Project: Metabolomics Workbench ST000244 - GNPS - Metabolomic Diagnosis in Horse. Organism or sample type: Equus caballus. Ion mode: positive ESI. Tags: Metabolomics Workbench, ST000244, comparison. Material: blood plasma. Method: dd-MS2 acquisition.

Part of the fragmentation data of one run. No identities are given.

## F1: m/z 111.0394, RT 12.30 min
m/z | 87.0047 | 88.0048 | 89.0028 | 96.0099 | 97.0102 | 98.0080 | 106.0155
Int. | 82 | 42 | 8 | 26 | 100 | 40 | 6

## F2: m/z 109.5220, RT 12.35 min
m/z | 72.9378 | 74.9980 | 77.9993 | 84.0033 | 86.0069 | 87.0045 | 96.0097 | 98.0141
Int. | 4 | 7 | 5 | 7 | 5 | 100 | 37 | 5

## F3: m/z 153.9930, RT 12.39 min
m/z | 71.9409 | 72.9377 | 80.9959 | 90.0012 | 90.9481 | 91.0012 | 99.0065 | 100.0063 | 108.0118 | 112.9673 | 113.0172 | 113.0459 | 113.9640 | 114.0661 | 119.9575 | 130.0629 | 131.9742 | 137.9680
Int. | 25 | 50 | 6 | 50 | 33 | 13 | 100 | 39 | 10 | 6 | 8 | 11 | 100 | 6 | 5 | 5 | 67 | 9

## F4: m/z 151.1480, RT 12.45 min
m/z | 78.9994 | 87.0045 | 88.0047 | 97.0100 | 106.0151 | 111.0205 | 115.9643 | 133.9747 | 138.9800
Int. | 7 | 5 | 66 | 100 | 13 | 16 | 9 | 10 | 8

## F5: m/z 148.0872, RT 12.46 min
m/z | 64.9280 | 123.9646 | 124.0149 | 148.0871
Int. | 19 | 100 | 12 | 28

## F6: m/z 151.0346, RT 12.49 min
m/z | 78.9992 | 87.0044 | 88.0046 | 97.0098 | 106.0151 | 111.0204 | 115.9641 | 133.9745 | 138.9797
Int. | 7 | 6 | 70 | 100 | 13 | 19 | 10 | 11 | 8

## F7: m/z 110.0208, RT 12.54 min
m/z | 74.9985 | 87.0047 | 88.0049 | 96.0100 | 97.0102 | 106.0154
Int. | 10 | 100 | 38 | 38 | 62 | 14

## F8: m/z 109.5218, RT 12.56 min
m/z | 67.0547 | 74.9980 | 84.0033 | 86.0067 | 87.0042 | 96.0094
Int. | 5 | 7 | 8 | 6 | 100 | 32

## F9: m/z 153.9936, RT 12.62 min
m/z | 68.9374 | 71.9410 | 72.9379 | 90.0015 | 90.9484 | 91.0013 | 95.0609 | 99.0068 | 100.0064 | 102.0116 | 108.0120 | 108.9591 | 112.9674 | 113.0463 | 113.9643 | 114.0169 | 119.9576 | 120.9657 | 130.9778 | 131.9749 | 142.9734 | 151.0661
Int. | 7 | 28 | 35 | 68 | 27 | 24 | 6 | 100 | 40 | 6 | 23 | 6 | 10 | 22 | 68 | 9 | 7 | 8 | 9 | 62 | 7 | 7

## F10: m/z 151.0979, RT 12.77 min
m/z | 78.9994 | 88.0048 | 97.0100 | 106.0152 | 111.0206 | 115.9644 | 133.9747 | 138.9802
Int. | 7 | 72 | 100 | 11 | 17 | 12 | 10 | 8

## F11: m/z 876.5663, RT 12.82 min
m/z | 86.0968 | 123.1165 | 146.9812 | 603.5282 | 604.5367 | 625.5134 | 626.5140
Int. | 34 | 5 | 100 | 22 | 4 | 42 | 8

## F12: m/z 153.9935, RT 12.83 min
m/z | 71.9410 | 72.9380 | 90.0016 | 90.9484 | 91.0013 | 99.0068 | 100.0068 | 102.0116 | 103.0109 | 108.0119 | 112.9668 | 113.0174 | 113.0462 | 113.9642 | 114.0166 | 114.0917 | 119.9574 | 130.9778 | 131.9748 | 137.9675 | 142.9734
Int. | 19 | 27 | 70 | 20 | 21 | 100 | 38 | 6 | 5 | 19 | 14 | 8 | 20 | 33 | 5 | 5 | 5 | 7 | 49 | 6 | 10

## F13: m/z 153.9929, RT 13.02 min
m/z | 71.9411 | 79.9972 | 89.0026 | 90.0013 | 98.0078 | 99.0064 | 100.0065 | 101.0115 | 107.0131 | 110.0171 | 112.0184 | 113.0174 | 117.9600 | 118.9677 | 135.9704 | 140.9757
Int. | 4 | 7 | 57 | 15 | 100 | 22 | 5 | 13 | 8 | 6 | 15 | 5 | 10 | 5 | 9 | 7

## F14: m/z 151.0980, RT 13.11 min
m/z | 78.9995 | 88.0049 | 97.0101 | 106.0154 | 111.0207 | 115.9645 | 133.9749 | 138.9802
Int. | 8 | 69 | 100 | 10 | 20 | 11 | 10 | 8

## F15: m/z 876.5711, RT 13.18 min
m/z | 86.0974 | 146.9821 | 186.8089 | 226.2874 | 263.2363 | 603.5345 | 604.5295 | 625.5192 | 828.1005
Int. | 31 | 100 | 4 | 4 | 5 | 23 | 6 | 61 | 6

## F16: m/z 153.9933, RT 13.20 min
m/z | 71.9409 | 79.9970 | 89.0025 | 90.0011 | 91.0011 | 98.0077 | 99.0064 | 100.0063 | 101.0115 | 107.0127 | 110.0168 | 112.0182 | 112.9670 | 117.9595 | 118.9675 | 135.9699 | 140.9754
Int. | 6 | 8 | 70 | 17 | 4 | 100 | 28 | 6 | 19 | 13 | 8 | 17 | 5 | 11 | 5 | 10 | 8

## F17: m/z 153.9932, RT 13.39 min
m/z | 79.9972 | 89.0026 | 90.0013 | 98.0078 | 99.0065 | 100.0065 | 101.0117 | 107.0129 | 110.0167 | 112.0184 | 113.0176 | 117.9600 | 118.9682 | 135.9703 | 140.9755
Int. | 6 | 67 | 18 | 100 | 23 | 5 | 16 | 12 | 5 | 16 | 5 | 11 | 4 | 12 | 8

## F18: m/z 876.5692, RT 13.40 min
m/z | 86.0967 | 92.0795 | 146.9814 | 603.5364 | 604.5261 | 625.5137 | 626.5184
Int. | 35 | 6 | 100 | 25 | 4 | 43 | 7

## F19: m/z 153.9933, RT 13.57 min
m/z | 71.9409 | 79.9971 | 89.0026 | 90.0014 | 98.0079 | 99.0066 | 100.0065 | 101.0118 | 107.0131 | 108.0119 | 110.0164 | 112.0184 | 113.0171 | 117.9599 | 118.9683 | 135.9702 | 140.9758
Int. | 4 | 8 | 61 | 19 | 100 | 30 | 5 | 18 | 11 | 4 | 5 | 17 | 7 | 12 | 5 | 12 | 8

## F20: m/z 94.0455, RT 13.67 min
m/z | 54.0346 | 56.0189 | 71.0297 | 80.0350
Int. | 46 | 8 | 100 | 61

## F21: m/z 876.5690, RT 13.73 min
m/z | 81.0701 | 86.0970 | 135.8861 | 146.9816 | 185.1296 | 204.1774 | 238.1694 | 409.7015 | 574.6500 | 603.5341 | 625.5162 | 626.5140
Int. | 4 | 48 | 4 | 100 | 5 | 4 | 5 | 5 | 5 | 22 | 45 | 8

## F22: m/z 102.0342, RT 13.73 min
m/z | 59.0612 | 60.0452 | 61.0403 | 61.0485
Int. | 49 | 100 | 12 | 5

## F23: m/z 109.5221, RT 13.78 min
m/z | 65.9930 | 69.0454 | 71.9408 | 74.9983 | 84.0036 | 87.0044 | 96.0095 | 98.0139
Int. | 4 | 5 | 12 | 44 | 37 | 100 | 35 | 24

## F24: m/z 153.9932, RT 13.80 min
m/z | 79.9972 | 89.0025 | 90.0012 | 98.0077 | 99.0064 | 100.0063 | 101.0117 | 107.0129 | 108.0117 | 110.0168 | 112.0182 | 113.0170 | 117.9598 | 118.9681 | 135.9702 | 140.9755
Int. | 8 | 61 | 17 | 100 | 26 | 5 | 16 | 15 | 4 | 9 | 15 | 5 | 12 | 4 | 14 | 8

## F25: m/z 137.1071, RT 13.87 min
m/z | 58.9696 | 67.9355 | 81.0704 | 92.0848 | 95.0609 | 97.0765 | 109.0765 | 126.9721 | 128.0931 | 131.1638 | 137.1068
Int. | 8 | 12 | 11 | 9 | 17 | 11 | 12 | 19 | 7 | 7 | 100

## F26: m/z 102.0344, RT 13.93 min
m/z | 59.0613 | 60.0453 | 61.0405 | 61.0486
Int. | 51 | 100 | 11 | 5

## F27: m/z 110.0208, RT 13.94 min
m/z | 70.9543 | 74.9985 | 82.8866 | 84.0037 | 87.0049 | 88.0051 | 97.0102 | 106.0154
Int. | 5 | 10 | 6 | 6 | 30 | 57 | 100 | 12

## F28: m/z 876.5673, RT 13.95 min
m/z | 86.0972 | 146.9820 | 399.4275 | 500.8960 | 603.5330 | 604.5408 | 625.5167 | 626.5216
Int. | 36 | 100 | 4 | 4 | 22 | 6 | 45 | 9

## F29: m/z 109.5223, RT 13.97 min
m/z | 69.0455 | 71.9411 | 74.9984 | 84.0036 | 87.0045 | 92.0861 | 96.0097 | 98.0142
Int. | 5 | 16 | 33 | 28 | 100 | 6 | 35 | 26

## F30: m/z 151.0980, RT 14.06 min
m/z | 78.9995 | 88.0049 | 97.0102 | 106.0154 | 111.0208 | 115.9645 | 116.9723 | 133.9749 | 138.9803
Int. | 9 | 74 | 100 | 10 | 21 | 10 | 4 | 10 | 8

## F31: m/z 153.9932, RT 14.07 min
m/z | 79.9974 | 89.0026 | 90.0014 | 98.0079 | 99.0065 | 101.0117 | 107.0130 | 110.0168 | 112.0184 | 113.0171 | 117.9600 | 118.9679 | 135.9702 | 140.9757
Int. | 6 | 62 | 17 | 100 | 23 | 14 | 11 | 6 | 17 | 5 | 12 | 5 | 11 | 7

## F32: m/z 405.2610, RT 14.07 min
m/z | 50.9208 | 68.8921 | 86.0974 | 99.9584 | 159.8768 | 184.0736 | 334.1713 | 342.6922 | 405.2609
Int. | 3 | 3 | 3 | 3 | 3 | 14 | 5 | 3 | 100

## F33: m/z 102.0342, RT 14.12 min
m/z | 59.0612 | 60.0452 | 61.0404 | 61.0486
Int. | 53 | 100 | 11 | 5

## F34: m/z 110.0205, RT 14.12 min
m/z | 74.9986 | 82.1089 | 87.0046 | 88.0048 | 97.0102 | 106.0154
Int. | 6 | 5 | 41 | 70 | 100 | 9

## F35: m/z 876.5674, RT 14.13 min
m/z | 86.0971 | 146.9817 | 184.0724 | 603.5338 | 625.5154 | 626.5204 | 693.2481
Int. | 35 | 100 | 6 | 27 | 58 | 6 | 5

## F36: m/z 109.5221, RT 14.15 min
m/z | 69.0455 | 71.9409 | 74.9983 | 77.9991 | 84.0035 | 87.0044 | 96.0096 | 98.0140
Int. | 8 | 11 | 31 | 4 | 23 | 100 | 27 | 29

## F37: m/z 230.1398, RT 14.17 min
m/z | 92.0790 | 118.9497 | 119.9758 | 120.9654 | 121.9730 | 136.9602 | 147.9519 | 165.9626 | 183.9733 | 230.1400
Int. | 6 | 5 | 10 | 12 | 100 | 21 | 6 | 39 | 13 | 30

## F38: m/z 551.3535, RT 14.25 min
m/z | 184.0725 | 249.8849 | 325.6698 | 328.0959 | 385.2101 | 551.3535
Int. | 14 | 2 | 2 | 2 | 2 | 100

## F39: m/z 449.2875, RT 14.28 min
m/z | 86.0972 | 107.1315 | 184.0739 | 195.1864 | 196.1331 | 218.7720 | 337.1613 | 401.0126 | 449.2881
Int. | 6 | 3 | 13 | 3 | 3 | 3 | 3 | 4 | 100

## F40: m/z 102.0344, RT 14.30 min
m/z | 59.0613 | 60.0453 | 61.0405 | 61.0487
Int. | 51 | 100 | 11 | 5

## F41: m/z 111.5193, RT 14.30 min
m/z | 70.0659 | 88.0049 | 89.0026 | 97.0102 | 98.0079 | 100.0116 | 106.0154 | 107.0130
Int. | 5 | 65 | 36 | 100 | 54 | 6 | 11 | 8

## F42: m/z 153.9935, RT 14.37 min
m/z | 79.9971 | 89.0027 | 90.0013 | 98.0079 | 99.0066 | 100.0065 | 101.0116 | 107.0131 | 110.0169 | 112.0185 | 113.0171 | 117.9599 | 118.9679 | 135.9703 | 140.9758
Int. | 5 | 62 | 17 | 100 | 26 | 5 | 17 | 10 | 6 | 17 | 4 | 10 | 4 | 10 | 7

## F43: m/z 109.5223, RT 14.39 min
m/z | 65.9931 | 69.0457 | 71.9411 | 74.9984 | 84.0038 | 87.0047 | 96.0098 | 98.0142
Int. | 8 | 4 | 10 | 29 | 27 | 100 | 29 | 20

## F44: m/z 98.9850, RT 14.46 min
m/z | 57.0457 | 58.0297 | 98.9849
Int. | 100 | 4 | 28

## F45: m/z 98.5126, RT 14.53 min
m/z | 57.0456 | 58.0296
Int. | 100 | 4

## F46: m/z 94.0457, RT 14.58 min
m/z | 54.0348 | 67.0550 | 68.0503 | 71.0295
Int. | 100 | 34 | 26 | 17

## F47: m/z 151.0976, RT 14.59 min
m/z | 78.9994 | 88.0048 | 97.0100 | 106.0152 | 111.0206 | 115.9644 | 116.9722 | 133.9748 | 138.9801
Int. | 9 | 79 | 100 | 12 | 24 | 11 | 4 | 11 | 9

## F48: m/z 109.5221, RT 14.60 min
m/z | 69.0455 | 71.9410 | 74.9983 | 84.0037 | 87.0045 | 96.0097 | 98.0141
Int. | 4 | 10 | 22 | 18 | 100 | 34 | 14

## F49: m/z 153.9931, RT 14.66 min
m/z | 79.9972 | 89.0026 | 90.0013 | 98.0078 | 99.0065 | 100.0063 | 101.0118 | 107.0129 | 110.0166 | 112.0184 | 113.0169 | 117.9598 | 135.9702 | 140.9756
Int. | 7 | 65 | 15 | 100 | 29 | 4 | 17 | 13 | 7 | 20 | 6 | 9 | 11 | 7

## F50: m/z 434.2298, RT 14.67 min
m/z | 59.0320 | 61.0112 | 73.0476 | 75.0268 | 77.0424 | 79.0216 | 83.0861 | 86.0971 | 91.0580 | 93.0372 | 95.0165 | 100.0580 | 105.0735 | 114.0738 | 116.0531 | 119.0886 | 195.0235 | 337.2047
Int. | 18 | 19 | 16 | 24 | 93 | 27 | 8 | 4 | 100 | 91 | 9 | 10 | 27 | 8 | 9 | 8 | 4 | 7

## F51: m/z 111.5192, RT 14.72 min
m/z | 70.0660 | 88.0048 | 89.0024 | 97.0100 | 98.0077 | 100.0114 | 106.0153 | 107.0129
Int. | 5 | 60 | 30 | 100 | 50 | 4 | 13 | 7

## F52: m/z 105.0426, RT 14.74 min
m/z | 58.0659 | 61.0404 | 64.0165 | 95.0497 | 105.0450
Int. | 30 | 10 | 100 | 5 | 15

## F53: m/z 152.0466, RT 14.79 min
m/z | 78.9993 | 88.0047 | 89.0024 | 97.0099 | 98.0076 | 100.0145 | 106.0151 | 111.0204 | 112.0181 | 115.9642 | 116.9722 | 133.9745 | 138.9798
Int. | 8 | 79 | 27 | 100 | 37 | 9 | 10 | 23 | 8 | 12 | 5 | 11 | 9

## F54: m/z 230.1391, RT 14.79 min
m/z | 119.9755 | 120.9651 | 121.9727 | 136.9598 | 139.9828 | 165.9623 | 183.9730 | 188.9789 | 230.1396
Int. | 7 | 12 | 100 | 11 | 6 | 44 | 11 | 7 | 35

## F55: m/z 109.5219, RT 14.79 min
m/z | 69.0454 | 71.9409 | 74.9982 | 77.9994 | 84.0035 | 86.0066 | 87.0044 | 96.0096 | 98.0141
Int. | 7 | 6 | 11 | 5 | 12 | 5 | 100 | 30 | 11

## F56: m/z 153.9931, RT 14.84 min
m/z | 72.9376 | 90.0012 | 91.0010 | 99.0063 | 100.0063 | 108.0116 | 112.9670 | 113.0169 | 113.0460 | 113.9639 | 114.0166 | 114.0913 | 119.9573 | 131.9740 | 137.9673 | 142.9731
Int. | 5 | 64 | 22 | 100 | 38 | 6 | 4 | 14 | 16 | 11 | 12 | 4 | 12 | 5 | 11 | 6

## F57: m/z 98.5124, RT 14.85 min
m/z | 57.0455 | 58.0296
Int. | 100 | 4

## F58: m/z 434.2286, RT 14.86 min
m/z | 59.0319 | 61.0112 | 73.0474 | 75.0266 | 77.0423 | 79.0215 | 91.0578 | 93.0371 | 95.0164 | 100.0581 | 105.0732 | 114.0738 | 116.0530 | 119.0889
Int. | 10 | 11 | 16 | 16 | 81 | 27 | 100 | 78 | 9 | 9 | 28 | 8 | 7 | 7

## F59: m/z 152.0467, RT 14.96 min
m/z | 78.9993 | 88.0047 | 89.0024 | 97.0099 | 98.0076 | 100.0145 | 106.0150 | 111.0204 | 112.0181 | 115.9642 | 133.9745 | 138.9798
Int. | 8 | 79 | 27 | 100 | 35 | 8 | 11 | 23 | 7 | 12 | 11 | 9

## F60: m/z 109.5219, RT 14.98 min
m/z | 74.9982 | 84.0035 | 87.0045 | 96.0097 | 98.0140
Int. | 8 | 7 | 100 | 27 | 6
